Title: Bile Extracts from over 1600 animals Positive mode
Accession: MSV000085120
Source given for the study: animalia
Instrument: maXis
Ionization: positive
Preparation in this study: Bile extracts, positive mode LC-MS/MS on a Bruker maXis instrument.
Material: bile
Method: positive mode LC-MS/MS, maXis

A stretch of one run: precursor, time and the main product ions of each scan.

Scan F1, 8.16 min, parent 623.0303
(125.9904 7)|(268.9841 6)|(331.9527 13)|(351.9594 9)|(353.9514 7)|(393.9708 28)|(413.9782 14)|(415.9685 20)|(455.9748 14)|(457.9898 10)|(475.9917 27)|(477.9864 49)|(478.9890 7)|(540.0036 100)|(540.9905 13)|(558.0146 37)|(620.0945 7)|(623.0333 93)

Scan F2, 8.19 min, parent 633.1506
(184.0694 2)|(223.0632 5)|(224.0579 1)|(225.0362 3)|(225.0651 2)|(227.0366 2)|(285.0144 3)|(287.0012 2)|(299.0495 2)|(300.0610 2)|(301.0608 2)|(355.0721 3)|(356.0756 3)|(357.0646 5)|(358.0682 2)|(361.0301 2)|(372.1002 1)|(633.1493 100)

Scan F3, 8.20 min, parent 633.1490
(184.0731 5)|(223.0566 3)|(224.0648 3)|(225.0408 2)|(226.0421 3)|(227.0398 2)|(285.0105 3)|(286.0074 2)|(299.0609 4)|(300.0607 2)|(301.0520 3)|(355.0645 3)|(356.0657 5)|(357.0665 4)|(358.0772 3)|(362.0253 3)|(374.0911 2)|(633.1498 100)

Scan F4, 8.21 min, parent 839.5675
(146.9793 20)|(184.0720 100)|(185.0737 3)|(304.0889 2)|(321.1455 10)|(421.2317 61)|(422.2342 12)|(423.2364 3)|(525.3566 3)|(567.3909 3)|(637.4864 4)|(651.3461 3)|(655.4941 4)|(656.5064 2)|(691.3893 4)|(750.5007 3)|(780.5537 3)|(781.5081 2)

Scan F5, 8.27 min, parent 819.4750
(146.9805 8)|(184.0720 100)|(185.0757 10)|(321.1446 10)|(421.2309 82)|(422.2365 14)|(423.2385 3)|(637.4832 12)|(638.4816 6)|(639.4897 4)|(761.4758 7)|(762.4778 3)|(763.4795 3)

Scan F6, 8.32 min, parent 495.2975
(104.1027 13)|(125.0000 6)|(184.0726 100)|(185.0744 5)|(336.3614 8)|(382.3633 6)|(435.2941 10)|(493.2185 4)|(493.2998 5)|(493.3658 5)

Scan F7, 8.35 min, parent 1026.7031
(256.2614 7)|(264.2665 69)|(265.2729 13)|(266.2717 6)|(282.2757 12)|(284.2910 22)|(302.3090 9)|(502.4953 8)|(520.5077 36)|(521.5129 18)|(522.5225 91)|(523.4763 8)|(523.5256 35)|(524.5359 7)|(540.5342 100)|(541.5397 27)|(542.5517 7)|(811.6023 7)

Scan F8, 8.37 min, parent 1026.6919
(256.2613 9)|(264.2683 69)|(265.2689 16)|(266.2816 11)|(282.2809 11)|(284.2981 17)|(302.2998 11)|(502.4965 12)|(504.5080 8)|(520.5101 36)|(521.5081 11)|(522.4157 7)|(522.5239 89)|(523.5296 52)|(540.5316 100)|(541.5363 42)|(542.5469 9)|(810.6117 8)

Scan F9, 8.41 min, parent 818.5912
(146.9804 5)|(184.0720 100)|(185.0734 8)|(321.1388 7)|(421.2311 65)|(422.2339 13)|(625.3525 3)|(626.3491 2)|(637.4835 3)

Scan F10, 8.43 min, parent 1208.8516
(146.9796 13)|(184.0717 39)|(605.5555 3)|(627.5277 11)|(628.5280 5)|(750.5036 4)|(751.5200 27)|(752.5188 9)|(780.5504 5)|(781.5659 3)|(788.6123 13)|(789.6230 9)|(808.5870 6)|(810.5952 100)|(811.6019 44)|(812.6041 14)|(813.6102 5)|(814.5571 5)

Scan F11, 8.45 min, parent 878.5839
(146.9797 83)|(184.0742 23)|(305.9847 6)|(421.2292 9)|(605.5513 26)|(625.5110 7)|(627.3992 6)|(627.5308 44)|(628.5297 21)|(751.5211 51)|(752.4570 8)|(752.5346 23)|(753.5333 7)|(810.4850 11)|(810.5961 100)|(811.6022 48)|(812.5376 6)|(812.5995 14)

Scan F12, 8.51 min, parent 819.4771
(146.9812 5)|(184.0720 72)|(185.0766 5)|(221.0532 3)|(321.1390 13)|(421.2314 100)|(422.2340 17)|(423.2292 4)|(637.4867 3)|(751.5214 2)

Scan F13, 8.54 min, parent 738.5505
(146.9768 3)|(184.0722 21)|(216.9178 3)|(421.2240 3)|(421.2485 4)|(422.2346 2)|(465.2270 4)|(484.2680 2)|(484.3195 2)|(558.4628 2)|(559.4869 3)|(673.4905 2)|(683.5037 2)|(735.4638 2)|(735.5765 2)|(736.3428 2)|(736.4710 2)|(738.5490 100)

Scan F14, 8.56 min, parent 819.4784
(146.9813 7)|(184.0711 72)|(185.0764 5)|(221.0501 2)|(321.1425 11)|(421.2303 100)|(422.2345 18)|(423.2360 3)|(637.4627 2)|(639.4842 3)

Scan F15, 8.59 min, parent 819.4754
(146.9798 6)|(184.0727 79)|(185.0736 5)|(221.0522 2)|(321.1410 14)|(421.2302 100)|(422.2340 20)|(423.2386 4)|(637.4696 2)|(639.4953 3)

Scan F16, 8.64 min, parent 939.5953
(146.9792 2)|(421.2360 1)|(472.2108 1)|(528.3047 1)|(529.3077 1)|(627.4793 1)|(627.5278 1)|(628.5442 1)|(661.4150 1)|(743.4754 1)|(751.5394 1)|(752.5366 1)|(802.5032 2)|(810.6046 2)|(811.5862 2)|(937.4622 1)|(937.5747 7)|(939.5973 100)

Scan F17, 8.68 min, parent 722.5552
(146.9762 4)|(184.0703 12)|(280.2651 1)|(421.2270 2)|(538.5171 1)|(539.4714 1)|(539.5123 2)|(540.4700 1)|(542.3641 1)|(542.4875 18)|(543.4424 1)|(543.4940 4)|(666.4839 9)|(667.4252 2)|(667.4856 3)|(719.4956 3)|(720.4934 1)|(722.5527 100)

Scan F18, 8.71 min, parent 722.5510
(146.9787 18)|(164.9926 2)|(184.0712 20)|(185.0745 2)|(280.2431 2)|(421.2303 4)|(502.5042 3)|(520.5182 3)|(539.5154 2)|(542.3702 3)|(542.4917 65)|(543.3695 2)|(543.4902 13)|(666.3703 2)|(666.4868 38)|(667.4800 7)|(720.4914 2)|(722.5521 100)

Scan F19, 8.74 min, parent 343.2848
(98.9691 6)|(124.9981 9)|(184.0721 100)|(185.0646 7)|(244.2185 7)|(255.2247 7)|(256.2567 7)|(264.2673 47)|(283.2630 6)|(301.1437 9)|(340.3503 7)|(341.2620 21)|(341.3572 36)

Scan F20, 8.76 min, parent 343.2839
(104.1079 5)|(124.9971 12)|(151.0492 6)|(184.0341 17)|(184.0718 100)|(185.0729 15)|(256.2499 5)|(256.2755 6)|(264.2639 64)|(265.2723 5)|(266.2694 10)|(301.1066 5)|(327.0836 9)|(340.3118 5)|(340.3549 27)|(341.1998 13)|(341.2660 20)|(341.3586 68)

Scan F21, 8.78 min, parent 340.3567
(124.9996 7)|(168.1508 3)|(177.1317 3)|(183.1142 3)|(184.0703 13)|(184.1607 3)|(198.1927 5)|(200.1812 4)|(262.2629 3)|(264.2686 19)|(338.3217 4)|(340.3552 100)

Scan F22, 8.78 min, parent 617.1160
(223.0589 3)|(224.0157 2)|(224.0619 2)|(225.0565 5)|(227.0291 2)|(227.1368 2)|(285.0098 2)|(299.0649 3)|(301.0634 5)|(302.0146 1)|(302.0577 2)|(303.0600 2)|(355.0655 2)|(357.0592 3)|(371.9776 2)|(555.3661 2)|(615.4667 2)|(617.1161 100)

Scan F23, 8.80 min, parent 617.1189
(223.0542 3)|(225.0121 2)|(225.0490 7)|(226.0528 2)|(227.0364 3)|(287.0103 2)|(299.0580 8)|(300.0596 5)|(301.0523 6)|(302.0593 3)|(355.0605 4)|(356.0610 4)|(357.0691 4)|(377.2073 2)|(421.2233 3)|(615.4131 2)|(615.4756 2)|(617.1179 100)

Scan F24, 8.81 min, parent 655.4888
(146.9839 4)|(175.1212 4)|(179.1069 3)|(184.0745 5)|(257.1259 4)|(311.2850 3)|(317.2113 5)|(319.1937 6)|(319.2221 18)|(324.1146 3)|(337.2710 9)|(360.2617 3)|(375.2569 3)|(376.2535 5)|(421.2348 4)|(653.3855 4)|(653.4849 4)|(655.4833 100)

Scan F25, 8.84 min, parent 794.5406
(146.9796 26)|(164.9871 3)|(184.0700 100)|(185.0740 21)|(186.0773 12)|(542.4873 16)|(543.4927 8)|(593.4575 2)|(611.4477 3)|(613.4813 3)|(627.5244 4)|(666.4802 18)|(667.4793 7)|(725.5523 13)|(726.5557 5)|(737.4876 4)|(751.5159 3)|(790.6171 3)

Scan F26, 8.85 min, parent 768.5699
(146.9787 53)|(184.0713 100)|(421.2318 12)|(542.4918 22)|(543.4425 10)|(543.5002 16)|(627.5344 17)|(628.5264 8)|(666.4776 42)|(667.4578 12)|(667.5071 16)|(709.4648 9)|(725.5505 52)|(726.5649 29)|(727.5226 10)|(751.5155 24)|(765.5295 9)|(766.5378 9)

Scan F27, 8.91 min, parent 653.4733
(109.1036 2)|(176.0689 2)|(311.2955 3)|(317.2070 26)|(318.0175 2)|(318.1156 2)|(318.2106 4)|(337.2376 3)|(337.2756 6)|(373.2332 7)|(374.2336 5)|(418.2980 2)|(421.2130 2)|(637.3846 2)|(650.5180 3)|(651.4607 4)|(651.4931 3)|(653.4750 100)

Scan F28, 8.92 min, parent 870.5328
(146.9817 44)|(164.9892 7)|(184.0709 14)|(321.1426 15)|(421.2284 100)|(422.2332 20)|(619.4752 17)|(620.4683 10)|(627.5094 7)|(743.4041 7)|(743.4666 17)|(744.4702 7)|(751.5148 13)|(752.5193 7)|(802.5374 20)|(803.5557 11)|(810.5995 25)|(811.5741 8)

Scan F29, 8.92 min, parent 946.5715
(146.9801 100)|(164.9893 14)|(421.2315 28)|(485.3576 9)|(605.5474 23)|(606.5479 10)|(627.5311 40)|(628.5472 16)|(725.5031 10)|(725.5531 11)|(751.5321 49)|(752.5290 25)|(808.5923 10)|(810.4934 10)|(810.6049 97)|(811.5085 10)|(811.6044 65)|(812.5924 14)

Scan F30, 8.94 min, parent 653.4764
(107.0861 4)|(184.0700 5)|(196.1807 3)|(201.1476 3)|(263.2353 4)|(317.2051 28)|(318.1881 5)|(318.2193 6)|(351.2208 3)|(359.2550 3)|(373.2303 17)|(421.2415 8)|(562.4051 3)|(650.4755 4)|(651.4394 7)|(651.4951 4)|(653.4750 100)
